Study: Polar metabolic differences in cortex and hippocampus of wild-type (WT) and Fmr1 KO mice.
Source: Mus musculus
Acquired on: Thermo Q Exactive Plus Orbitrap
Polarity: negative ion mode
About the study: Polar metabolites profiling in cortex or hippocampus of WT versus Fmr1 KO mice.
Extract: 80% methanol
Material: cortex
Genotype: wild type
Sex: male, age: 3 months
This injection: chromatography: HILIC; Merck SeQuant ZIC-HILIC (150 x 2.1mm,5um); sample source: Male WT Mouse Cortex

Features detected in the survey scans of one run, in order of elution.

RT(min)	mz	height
7.63	391.029	2.4e5
7.65	373.018	1.7e5
7.65	90.970	9.3e4
7.65	211.039	9.0e4
7.65	174.946	6.5e4
7.65	130.040	6.3e4
7.65	202.072	4.2e4
7.65	536.139	4.0e4
7.65	164.115	3.8e4
7.65	358.126	3.8e4
7.67	554.149	1.9e5
7.67	74.992	6.7e4
7.67	363.023	6.5e4
7.67	203.053	6.1e4
7.67	788.090	4.0e4
7.67	103.998	3.9e4
7.68	578.107	7.8e4
7.70	87.007	3.8e5
7.70	111.008	2.9e5
7.70	325.095	1.7e5
7.70	321.049	9.5e4
7.70	217.083	6.6e4
7.70	324.098	5.5e4
7.70	189.131	5.2e4
7.70	180.059	4.5e4
7.70	490.097	9.5e4
7.72	400.080	7.2e4
7.72	508.108	2.7e5
7.72	327.087	6.7e4
7.74	116.070	3.5e5
7.74	686.100	1.8e5
7.74	110.974	1.0e5
7.74	285.046	9.2e4
7.74	369.121	7.3e4
7.74	456.104	6.7e4
7.74	480.100	4.2e4
7.75	380.093	1.1e5
7.75	364.119	4.0e4
7.75	344.110	3.8e4
7.77	123.044	3.0e5
